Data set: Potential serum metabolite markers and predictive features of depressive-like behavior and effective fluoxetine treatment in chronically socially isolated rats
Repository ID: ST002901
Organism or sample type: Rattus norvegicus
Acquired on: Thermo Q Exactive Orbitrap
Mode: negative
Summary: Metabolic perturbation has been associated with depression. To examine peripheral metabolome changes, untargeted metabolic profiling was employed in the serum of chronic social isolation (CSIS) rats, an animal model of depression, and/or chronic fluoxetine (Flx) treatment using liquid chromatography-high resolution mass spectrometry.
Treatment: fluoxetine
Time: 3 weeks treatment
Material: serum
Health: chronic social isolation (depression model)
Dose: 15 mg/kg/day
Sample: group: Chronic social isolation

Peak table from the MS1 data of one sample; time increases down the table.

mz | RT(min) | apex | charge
171.0420 | 12.81 | 3.5e4 | -
284.1251 | 12.81 | 2.9e4 | -
136.0415 | 12.81 | 1.3e4 | -
246.1095 | 12.87 | 8.0e4 | -
92.0349 | 12.92 | 5.9e5 | -
269.0878 | 12.92 | 3.1e5 | 1
61.9883 | 12.92 | 2.9e5 | -
832.8755 | 12.92 | 1.8e5 | 2
632.2045 | 12.92 | 1.4e5 | -
529.7546 | 12.92 | 2.8e4 | -
293.0990 | 12.92 | 1.6e4 | -
112.0055 | 12.92 | 1.3e4 | -
123.0213 | 12.92 | 8.9e3 | -
268.0859 | 12.98 | 2.9e5 | -
155.0473 | 12.98 | 4.2e4 | -
595.2792 | 12.98 | 2.0e4 | -
259.0932 | 12.98 | 1.6e4 | -
134.0008 | 12.98 | 1.5e4 | -
306.9992 | 12.98 | 1.5e4 | -
269.0259 | 12.98 | 1.3e4 | -
77.0156 | 12.98 | 1.3e4 | -
197.9637 | 12.98 | 1.3e4 | -
94.0053 | 12.98 | 1.3e4 | -
296.0863 | 13.03 | 2.8e5 | -
401.2154 | 13.03 | 2.8e5 | 1
303.1309 | 13.03 | 2.6e5 | -
282.0359 | 13.03 | 1.6e5 | -
549.1670 | 13.03 | 1.1e5 | -
364.0739 | 13.03 | 6.6e4 | -
178.0729 | 13.03 | 6.2e4 | -
256.0941 | 13.03 | 5.9e4 | -
266.0881 | 13.03 | 5.8e4 | -
251.0773 | 13.03 | 3.4e4 | -
350.0234 | 13.03 | 2.6e4 | -
185.0130 | 13.03 | 2.2e4 | -
423.1972 | 13.03 | 1.6e4 | -
178.0447 | 13.03 | 1.4e4 | -
354.0468 | 13.03 | 1.2e4 | -
201.0523 | 13.03 | 1.2e4 | -
233.0782 | 13.09 | 3.9e5 | 1
126.9372 | 13.09 | 2.6e5 | 1
216.0994 | 13.09 | 5.2e4 | -
255.0599 | 13.09 | 5.0e4 | -
220.0079 | 13.09 | 4.2e4 | -
162.9834 | 13.09 | 3.3e4 | -
280.0285 | 13.09 | 2.9e4 | -
205.0835 | 13.09 | 2.5e4 | -
262.9894 | 13.09 | 2.4e4 | -
432.0612 | 13.09 | 2.4e4 | -
164.0363 | 13.09 | 9.8e3 | -
163.0508 | 13.09 | 8.5e3 | -
146.9671 | 13.14 | 1.6e5 | -
89.0347 | 13.14 | 6.0e4 | -
89.0164 | 13.14 | 4.3e4 | -
172.9586 | 13.14 | 3.7e4 | -
236.0780 | 13.14 | 3.6e4 | -
218.9639 | 13.14 | 2.0e4 | -
126.9063 | 13.14 | 1.3e4 | -
238.9320 | 13.14 | 9.8e3 | -
180.9245 | 13.14 | 8.7e3 | -
131.0474 | 13.20 | 9.7e4 | -
293.0812 | 13.20 | 4.7e4 | -
316.9477 | 13.20 | 3.6e4 | -
309.1301 | 13.20 | 2.1e4 | -
387.1149 | 13.20 | 1.7e4 | -
306.9193 | 13.20 | 9.6e3 | -
140.0114 | 13.20 | 8.8e3 | -
132.8691 | 13.25 | 4.2e5 | -
174.0028 | 13.25 | 3.6e5 | 1
129.9769 | 13.25 | 9.1e4 | -
228.0630 | 13.25 | 6.1e4 | -
645.8032 | 13.25 | 5.5e4 | 2
248.9605 | 13.25 | 5.2e4 | -
292.9866 | 13.25 | 2.9e4 | -
362.8753 | 13.25 | 2.9e4 | 1
360.9739 | 13.25 | 2.3e4 | -
312.1301 | 13.25 | 2.2e4 | -
326.9033 | 13.25 | 2.1e4 | -
384.9354 | 13.25 | 1.7e4 | -
428.9615 | 13.25 | 1.3e4 | -
258.1095 | 13.25 | 1.2e4 | -
132.0678 | 13.25 | 1.1e4 | -
240.9464 | 13.25 | 1.0e4 | -
452.9222 | 13.25 | 1.0e4 | -
163.9093 | 13.25 | 9.6e3 | -
172.0624 | 13.25 | 9.3e3 | -
242.0521 | 13.31 | 4.2e4 | -
336.1413 | 13.31 | 2.5e4 | -
217.0833 | 13.31 | 1.6e4 | -
157.0376 | 13.31 | 9.0e3 | -
275.0318 | 13.36 | 2.1e5 | -
314.0188 | 13.36 | 6.7e4 | -
343.0193 | 13.36 | 5.7e4 | -
246.1096 | 13.36 | 4.7e4 | -
259.0129 | 13.36 | 2.6e4 | -
280.1037 | 13.36 | 2.4e4 | -
296.0078 | 13.36 | 2.2e4 | -
154.9972 | 13.36 | 1.1e4 | -
180.8795 | 13.36 | 1.1e4 | -
118.0173 | 13.36 | 9.0e3 | -
105.0398 | 13.36 | 8.8e3 | -
138.0572 | 13.36 | 8.3e3 | -
696.3272 | 13.42 | 3.6e5 | 2
239.0347 | 13.42 | 8.0e4 | -
215.0334 | 13.42 | 7.7e4 | -
241.1310 | 13.42 | 3.8e4 | -
300.1199 | 13.42 | 2.5e4 | -
394.8906 | 13.42 | 1.4e4 | -
90.0255 | 13.42 | 1.3e4 | -
258.0750 | 13.42 | 1.2e4 | -
142.9828 | 13.42 | 8.8e3 | -
157.0162 | 13.42 | 8.6e3 | -
607.2383 | 13.42 | 8.0e3 | -
677.3127 | 13.47 | 7.4e4 | -
260.0886 | 13.47 | 4.7e4 | -
591.2694 | 13.47 | 4.2e4 | 2
147.0423 | 13.47 | 3.2e4 | -
286.1770 | 13.47 | 3.2e4 | -
187.0087 | 13.47 | 1.7e4 | -
64.4775 | 13.47 | 1.7e4 | -
127.0047 | 13.47 | 8.5e3 | -
128.9342 | 13.53 | 2.0e5 | -
648.2000 | 13.53 | 5.9e4 | 1
188.9870 | 13.53 | 3.5e4 | -
132.8690 | 13.59 | 5.1e5 | -
641.7937 | 13.59 | 1.6e5 | 2
235.9263 | 13.59 | 1.5e5 | -
70.1472 | 13.59 | 1.2e5 | -
657.7624 | 13.59 | 6.0e4 | -
160.8430 | 13.59 | 5.7e4 | -
162.8401 | 13.59 | 5.5e4 | -
178.9212 | 13.59 | 5.3e4 | -
187.9426 | 13.59 | 3.7e4 | -
180.9005 | 13.59 | 3.1e4 | -
230.9970 | 13.59 | 3.1e4 | -
652.7837 | 13.59 | 3.1e4 | 2
336.8584 | 13.59 | 2.9e4 | -
469.7802 | 13.59 | 2.6e4 | -
217.0300 | 13.59 | 2.3e4 | -
170.8717 | 13.59 | 2.3e4 | -
98.9078 | 13.59 | 2.1e4 | -
128.8793 | 13.59 | 2.0e4 | -
145.9428 | 13.59 | 1.9e4 | -
299.9188 | 13.59 | 1.7e4 | -
180.9184 | 13.59 | 1.7e4 | -
164.8371 | 13.59 | 1.6e4 | -
157.7035 | 13.59 | 1.6e4 | -
234.9548 | 13.59 | 1.5e4 | -
90.9340 | 13.59 | 1.5e4 | -
187.8617 | 13.59 | 1.5e4 | -
172.8687 | 13.59 | 1.4e4 | -
136.9110 | 13.59 | 1.4e4 | -
191.9292 | 13.59 | 1.2e4 | -
120.0395 | 13.59 | 9.1e3 | -
207.9191 | 13.59 | 9.1e3 | -
75.0090 | 13.64 | 3.9e5 | -
868.3937 | 13.64 | 5.5e4 | 2
307.1144 | 13.64 | 3.7e4 | -
724.8371 | 13.64 | 2.8e4 | 2
172.0989 | 13.64 | 1.2e4 | -
126.9371 | 13.70 | 3.3e5 | -
89.0020 | 13.70 | 6.5e4 | -
786.3529 | 13.70 | 5.3e4 | 2
211.9140 | 13.70 | 1.8e4 | -
244.0937 | 13.70 | 1.7e4 | -
259.1197 | 13.70 | 1.3e4 | -
308.9963 | 13.70 | 1.3e4 | -
324.9239 | 13.70 | 1.3e4 | -
340.9600 | 13.70 | 1.3e4 | -
128.0729 | 13.70 | 7.9e3 | -
258.0385 | 13.76 | 1.2e5 | -
110.9866 | 13.76 | 6.3e4 | -
161.0577 | 13.76 | 4.8e4 | -
119.9483 | 13.76 | 4.0e4 | -
160.8979 | 13.76 | 2.0e4 | -
78.9590 | 13.76 | 2.0e4 | -
240.9111 | 13.76 | 1.1e4 | -
213.9112 | 13.76 | 1.1e4 | -
89.0028 | 13.81 | 7.8e4 | -
273.1204 | 13.81 | 6.6e4 | -
232.0940 | 13.81 | 2.9e4 | -
180.0787 | 13.81 | 2.4e4 | -
171.9874 | 13.81 | 1.0e4 | -
333.0592 | 13.86 | 3.1e5 | -
270.0910 | 13.86 | 3.0e4 | 1
153.0316 | 13.86 | 1.0e4 | -
119.0264 | 13.86 | 1.0e4 | -
123.0294 | 13.86 | 8.9e3 | -
123.9477 | 13.86 | 8.7e3 | -
135.0311 | 13.92 | 4.5e5 | -
356.0987 | 13.92 | 9.9e4 | 1
129.0206 | 13.92 | 4.7e4 | -
438.0755 | 13.92 | 4.5e4 | -
194.1040 | 13.92 | 1.6e4 | -
118.0061 | 13.92 | 1.4e4 | -
165.9068 | 13.92 | 1.3e4 | -
204.0484 | 13.92 | 1.2e4 | -
77.0155 | 13.92 | 1.1e4 | -
188.9213 | 13.92 | 9.2e3 | -
161.0465 | 13.98 | 5.6e5 | -
201.0387 | 13.98 | 5.1e5 | 1
370.0882 | 13.98 | 2.8e5 | 1
559.2036 | 13.98 | 2.4e5 | -
346.1271 | 13.98 | 1.8e5 | 1
157.8730 | 13.98 | 1.0e5 | -
292.0722 | 13.98 | 8.6e4 | -
627.1912 | 13.98 | 7.1e4 | -
168.0439 | 13.98 | 5.0e4 | -
89.0149 | 13.98 | 4.9e4 | -
319.0911 | 13.98 | 4.7e4 | -
152.9969 | 13.98 | 3.7e4 | -
247.0434 | 13.98 | 3.6e4 | -
75.5268 | 13.98 | 3.3e4 | -
402.0253 | 13.98 | 3.1e4 | -
695.1789 | 13.98 | 2.8e4 | -
294.0690 | 13.98 | 2.7e4 | -
448.0313 | 13.98 | 2.6e4 | -
171.0073 | 13.98 | 2.3e4 | -
163.9092 | 13.98 | 2.3e4 | -
414.1147 | 13.98 | 2.1e4 | -
186.9235 | 13.98 | 2.0e4 | -
360.0592 | 13.98 | 1.5e4 | -
259.1048 | 13.98 | 1.3e4 | -
114.0291 | 13.98 | 1.2e4 | -
240.9469 | 13.98 | 1.1e4 | -
165.0315 | 13.98 | 1.1e4 | -
152.0364 | 13.98 | 9.5e3 | -
191.9946 | 13.98 | 8.3e3 | -
210.0705 | 13.98 | 8.3e3 | -
215.0104 | 13.98 | 8.1e3 | -
129.0570 | 14.03 | 4.1e5 | -
155.8752 | 14.03 | 2.0e5 | -
159.8705 | 14.03 | 3.0e4 | -
164.0727 | 14.03 | 2.2e4 | -
199.0230 | 14.03 | 1.5e4 | -
121.0056 | 14.03 | 1.2e4 | -
180.9244 | 14.03 | 9.6e3 | -
118.0604 | 14.03 | 9.5e3 | -
78.9191 | 14.03 | 8.5e3 | -
101.0254 | 14.09 | 5.1e5 | -
89.0473 | 14.09 | 8.2e4 | -
128.9609 | 14.09 | 6.4e4 | -
661.3052 | 14.09 | 4.2e4 | 2
191.0681 | 14.09 | 2.7e4 | -
224.0680 | 14.09 | 1.5e4 | -
238.9498 | 14.09 | 1.3e4 | -
134.8662 | 14.14 | 3.4e5 | -
124.0085 | 14.14 | 6.8e4 | -
89.0344 | 14.14 | 5.7e4 | -
195.9927 | 14.14 | 4.6e4 | -
747.3474 | 14.14 | 2.8e4 | 2
138.8613 | 14.14 | 2.4e4 | -
262.9894 | 14.14 | 1.9e4 | -
145.0993 | 14.14 | 1.1e4 | -
217.9743 | 14.14 | 1.0e4 | -
146.9626 | 14.14 | 9.2e3 | -
342.9571 | 14.20 | 1.4e4 | -
711.8292 | 14.25 | 8.6e4 | 2
237.0553 | 14.25 | 8.4e4 | -
146.9842 | 14.25 | 5.1e4 | -
112.9915 | 14.25 | 1.7e4 | -
292.9863 | 14.25 | 1.6e4 | -
306.9992 | 14.25 | 1.4e4 | -
94.0055 | 14.25 | 1.4e4 | -
112.9838 | 14.25 | 1.1e4 | -
324.9237 | 14.25 | 1.1e4 | -
126.9371 | 14.31 | 3.1e5 | -
171.0672 | 14.31 | 1.1e4 | -
269.0253 | 14.31 | 1.1e4 | -
95.0257 | 14.31 | 1.0e4 | -
308.9963 | 14.31 | 9.8e3 | -
80.9172 | 14.31 | 9.6e3 | -
256.9366 | 14.31 | 9.4e3 | -
215.0334 | 14.36 | 8.3e4 | -
152.0032 | 14.36 | 2.1e4 | -
94.9258 | 14.36 | 1.4e4 | -
340.9598 | 14.36 | 1.2e4 | -
360.9739 | 14.36 | 9.9e3 | -
227.1154 | 14.42 | 4.0e5 | 1
86.0002 | 14.42 | 1.8e5 | -
116.9084 | 14.42 | 1.7e5 | -
71.0139 | 14.42 | 1.4e5 | -
136.8643 | 14.42 | 1.3e5 | -
249.0968 | 14.42 | 2.2e4 | -
148.9810 | 14.42 | 1.8e4 | -
77.0155 | 14.42 | 1.3e4 | -
127.0047 | 14.42 | 1.1e4 | -
294.1129 | 14.47 | 3.6e4 | -
165.0566 | 14.47 | 1.1e4 | -
326.9032 | 14.47 | 1.1e4 | -
165.0314 | 14.47 | 9.1e3 | -
89.0473 | 14.53 | 7.7e4 | -
243.1713 | 14.53 | 3.0e4 | -
130.9588 | 14.53 | 8.7e3 | -
216.0365 | 14.53 | 8.2e3 | -
89.0019 | 14.58 | 5.5e4 | -
217.0301 | 14.58 | 3.0e4 | -
207.9317 | 14.58 | 9.5e3 | -
352.8537 | 14.58 | 8.3e3 | -
176.8440 | 14.58 | 7.9e3 | -
199.9791 | 14.64 | 1.8e4 | -
715.3388 | 14.64 | 1.3e4 | -
114.9914 | 14.64 | 1.1e4 | -
204.0059 | 14.64 | 1.1e4 | -
127.0041 | 14.64 | 8.2e3 | -
132.8691 | 14.69 | 3.6e5 | -
224.0780 | 14.69 | 1.9e5 | -
214.0494 | 14.69 | 1.1e5 | -
268.1036 | 14.69 | 8.4e4 | -
226.9664 | 14.69 | 6.1e4 | -
242.0521 | 14.69 | 5.8e4 | -
221.9738 | 14.69 | 4.3e4 | 2
216.0461 | 14.69 | 4.0e4 | -
172.9949 | 14.69 | 3.3e4 | -
171.9479 | 14.69 | 2.9e4 | -
131.0838 | 14.69 | 2.7e4 | -
241.0681 | 14.69 | 2.5e4 | -
294.9532 | 14.69 | 1.5e4 | -
205.0028 | 14.69 | 1.3e4 | -
406.9667 | 14.69 | 9.7e3 | -
61.9883 | 14.75 | 6.0e5 | -
91.0293 | 14.75 | 2.5e5 | -
130.9848 | 14.75 | 1.9e5 | 1
157.0002 | 14.75 | 5.2e4 | 1
315.0181 | 14.75 | 1.9e4 | -
338.9793 | 14.75 | 1.6e4 | -
162.0206 | 14.75 | 1.1e4 | -
124.0164 | 14.75 | 8.0e3 | -
203.0055 | 14.80 | 8.7e4 | -
258.1457 | 14.80 | 4.7e4 | -
208.9615 | 14.80 | 1.3e4 | -
383.0058 | 14.80 | 1.3e4 | -
158.9864 | 14.80 | 1.3e4 | -
128.0729 | 14.80 | 1.0e4 | -
150.9479 | 14.80 | 1.0e4 | -
224.0417 | 14.80 | 8.8e3 | -
89.0068 | 14.86 | 1.4e4 | -
253.1194 | 14.86 | 1.3e4 | -
118.0173 | 14.86 | 8.5e3 | -
201.1364 | 14.91 | 3.8e5 | 1
128.9343 | 14.91 | 2.1e5 | -
159.9830 | 14.91 | 3.5e4 | -
272.9589 | 14.91 | 2.8e4 | 1
148.9508 | 14.91 | 2.4e4 | -
269.1232 | 14.91 | 1.3e4 | -
362.9408 | 14.91 | 1.0e4 | -
101.0254 | 14.96 | 4.4e5 | -
75.0090 | 14.96 | 4.2e5 | -
129.0570 | 14.96 | 4.0e5 | -
197.8905 | 14.96 | 1.4e4 | -
94.9815 | 14.96 | 1.1e4 | -
228.9637 | 14.96 | 9.5e3 | -
112.9387 | 15.02 | 4.9e5 | -
160.8430 | 15.02 | 2.1e5 | 1
164.8370 | 15.02 | 7.0e4 | -
126.8823 | 15.02 | 5.1e4 | -
187.8618 | 15.02 | 5.0e4 | -
170.8342 | 15.02 | 3.9e4 | -
114.9343 | 15.02 | 3.8e4 | -
270.9920 | 15.02 | 3.6e4 | -
128.8794 | 15.02 | 3.5e4 | -
172.8686 | 15.02 | 3.1e4 | -
168.8372 | 15.02 | 2.5e4 | -
89.0358 | 15.02 | 2.4e4 | -
169.9056 | 15.02 | 2.3e4 | -
92.9286 | 15.02 | 2.1e4 | -
172.8310 | 15.02 | 2.1e4 | -
185.8460 | 15.02 | 1.4e4 | -
141.8691 | 15.02 | 1.1e4 | -
174.8296 | 15.02 | 9.8e3 | -
136.9109 | 15.02 | 8.1e3 | -
143.8662 | 15.02 | 8.0e3 | -
146.9671 | 15.08 | 3.4e5 | -
119.9483 | 15.08 | 6.0e4 | -
102.9898 | 15.08 | 3.2e4 | -
304.9088 | 15.08 | 2.3e4 | -
197.0229 | 15.08 | 1.7e4 | -
175.9695 | 15.08 | 1.4e4 | -
183.8491 | 15.08 | 1.4e4 | -
126.9063 | 15.08 | 1.2e4 | -
244.1302 | 15.08 | 1.1e4 | -
95.0257 | 15.08 | 1.0e4 | -
241.9165 | 15.08 | 8.0e3 | -
61.9882 | 15.13 | 5.7e5 | -
274.1408 | 15.13 | 9.6e4 | -
195.0894 | 15.13 | 6.0e4 | -
170.8718 | 15.13 | 4.4e4 | -
80.9752 | 15.13 | 2.4e4 | -
121.9453 | 15.13 | 2.0e4 | -
129.0057 | 15.13 | 1.8e4 | -
161.9806 | 15.13 | 1.0e4 | -
180.9183 | 15.19 | 2.7e4 | -
270.0111 | 15.19 | 1.5e4 | -
160.0626 | 15.19 | 8.7e3 | -
126.9372 | 15.24 | 3.2e5 | -
89.0223 | 15.24 | 3.2e5 | 1
217.1197 | 15.24 | 1.0e5 | -
89.0031 | 15.24 | 6.2e4 | -
223.1093 | 15.24 | 4.5e4 | -
315.1673 | 15.24 | 4.0e4 | -
